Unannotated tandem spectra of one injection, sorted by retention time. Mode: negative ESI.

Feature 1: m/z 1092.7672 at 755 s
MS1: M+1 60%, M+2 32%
78.958 20
168.043 16
224.070 11
229.197 11
283.244 51
327.234 100
349.834 10
497.438 87
535.484 11
702.101 13

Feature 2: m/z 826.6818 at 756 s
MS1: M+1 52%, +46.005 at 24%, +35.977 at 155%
59.013 99
71.013 41
78.958 100
89.023 84
101.024 39
113.023 17
119.034 25
168.043 52
646.614 13
826.693 24

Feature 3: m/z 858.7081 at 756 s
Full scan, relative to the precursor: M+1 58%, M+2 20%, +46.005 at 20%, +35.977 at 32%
60.947 11
71.013 53
78.958 9
89.023 100
101.024 43
113.024 27
119.034 23
337.350 15
383.354 10
438.395 42

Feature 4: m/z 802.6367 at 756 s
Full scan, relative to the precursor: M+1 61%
78.958 5
168.043 4
255.233 100
339.327 33

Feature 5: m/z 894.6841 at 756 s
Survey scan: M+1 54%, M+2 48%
71.013 50
89.023 100
101.024 58
113.024 31
119.034 31
337.345 27
349.277 62
365.343 34
438.396 72
702.685 32

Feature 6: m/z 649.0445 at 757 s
60.944 2
60.947 3
213.014 2
301.706 3
347.012 3
387.026 3
435.024 19
580.044 2
629.042 3
649.046 100

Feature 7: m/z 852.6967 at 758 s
60.945 21
71.013 48
89.023 100
101.024 60
113.023 22
119.034 22
255.234 25
280.263 12
363.362 11
672.631 13

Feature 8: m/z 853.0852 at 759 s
60.946 18
71.013 50
78.958 17
89.023 100
101.024 41
113.024 21
119.034 35
255.233 17
672.630 12
853.088 28

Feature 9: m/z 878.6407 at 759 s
61.987 15
78.958 26
89.023 22
101.024 12
152.995 11
168.042 15
253.218 10
281.249 100
339.328 28
858.926 10

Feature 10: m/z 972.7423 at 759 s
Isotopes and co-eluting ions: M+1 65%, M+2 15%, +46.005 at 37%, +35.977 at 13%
71.013 56
85.028 16
89.023 100
101.024 55
112.984 25
113.024 34
119.034 24
179.055 15
392.393 15
703.211 28

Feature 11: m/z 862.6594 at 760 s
60.946 100
213.016 77
417.722 46
701.655 75

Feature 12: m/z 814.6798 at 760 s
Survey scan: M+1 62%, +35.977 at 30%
59.013 100
60.944 15
60.947 20
71.013 55
89.023 100
101.023 41
113.023 21
119.034 32
301.708 28
702.892 15

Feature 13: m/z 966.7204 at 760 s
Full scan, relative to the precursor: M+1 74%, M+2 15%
134.853 6
205.858 5
279.234 23
281.249 100
361.327 7
417.374 22
419.394 10
442.058 6
702.914 10

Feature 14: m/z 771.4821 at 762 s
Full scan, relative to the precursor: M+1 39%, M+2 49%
78.958 20
103.919 15
125.872 55
141.867 23
142.875 100
157.862 14
168.042 15
175.920 10
469.276 7
771.478 19

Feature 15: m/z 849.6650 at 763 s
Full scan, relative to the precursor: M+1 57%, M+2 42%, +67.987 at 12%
60.944 14
60.947 6
78.958 100
168.043 97
266.980 8
276.948 7
647.181 8
701.265 10
799.670 55

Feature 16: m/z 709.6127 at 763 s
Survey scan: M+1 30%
60.940 5
60.943 7
61.987 100
76.899 3
78.056 3
143.171 3
600.293 4
701.147 5

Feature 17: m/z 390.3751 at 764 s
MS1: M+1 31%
60.945 1
170.040 1
202.930 1
215.022 11
215.047 1
347.331 2
350.988 1
363.363 2
370.991 2
390.375 100

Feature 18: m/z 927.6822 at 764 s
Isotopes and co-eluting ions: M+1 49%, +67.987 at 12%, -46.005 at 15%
78.958 7
112.985 100
702.212 9
702.326 11

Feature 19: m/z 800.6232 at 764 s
78.958 100
168.043 70
169.046 7
281.249 3
337.312 3

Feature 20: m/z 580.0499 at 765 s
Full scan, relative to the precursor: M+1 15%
60.944 1
60.947 1
283.006 1
301.714 1
367.035 9
491.049 1
542.786 1
559.034 1
560.044 3
580.050 100

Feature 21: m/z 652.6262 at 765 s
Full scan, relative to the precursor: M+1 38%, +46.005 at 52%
60.946 64
72.034 30
267.235 100
316.062 30
352.359 66
353.342 48
394.367 51
396.388 71
408.387 69
652.623 51

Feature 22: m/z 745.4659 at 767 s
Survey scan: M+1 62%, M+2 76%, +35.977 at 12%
103.919 14
125.872 59
141.868 22
142.875 100
149.905 9
157.863 13
281.249 17
282.254 9
475.254 8
745.467 20

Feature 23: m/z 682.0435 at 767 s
60.942 6
143.011 13
213.014 40
239.010 6
301.705 7
337.349 6
453.034 100
453.106 6
650.054 10
682.043 49

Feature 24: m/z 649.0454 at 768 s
60.944 2
213.015 3
301.709 3
347.013 2
367.018 2
392.389 3
435.023 19
580.051 2
629.035 3
649.046 100

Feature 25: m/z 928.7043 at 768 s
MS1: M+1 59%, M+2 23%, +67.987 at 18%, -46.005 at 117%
78.958 7
112.985 11
156.121 7
267.235 19
281.249 100
295.264 10
379.359 32
498.933 8
702.023 11
702.145 8

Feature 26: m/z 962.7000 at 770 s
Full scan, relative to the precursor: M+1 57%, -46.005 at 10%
96.959 89
271.777 7
290.822 8
301.706 13
350.756 8
702.212 14
873.607 10
962.700 100

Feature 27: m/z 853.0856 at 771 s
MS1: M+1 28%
60.944 15
60.947 25
246.994 12
264.058 14
279.233 43
281.252 18
701.239 15
853.087 100

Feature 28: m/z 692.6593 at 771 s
60.945 100
281.250 83
378.375 50
379.364 58
390.379 44
422.402 89
434.399 51
454.305 39
515.525 38
692.649 70

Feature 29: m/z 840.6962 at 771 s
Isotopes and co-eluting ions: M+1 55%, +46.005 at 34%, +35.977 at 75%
59.013 100
71.013 48
78.958 45
89.023 91
101.024 48
113.024 27
119.034 26
168.043 31
660.628 21
840.702 25

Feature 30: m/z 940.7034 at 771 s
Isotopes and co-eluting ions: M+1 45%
85.882 13
277.217 100
305.251 31
351.976 18
395.391 43
701.650 31

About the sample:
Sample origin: Danio rerio
MS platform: Thermo Q Exactive HF-X Orbitrap
Study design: Lipidomics of skeletal muscle from zebrafish lacking Tango2, a gene mutated in human episodic rhabdomyolysis, compared with wild-type siblings. The study asks how Tango2 deficiency alters glycerolipid composition at the basal state.
Material: muscle
Time: 4 weeks
Genotype: wild type
Method: reversed phase C18, positive/negative switching, lipidomics
Sample: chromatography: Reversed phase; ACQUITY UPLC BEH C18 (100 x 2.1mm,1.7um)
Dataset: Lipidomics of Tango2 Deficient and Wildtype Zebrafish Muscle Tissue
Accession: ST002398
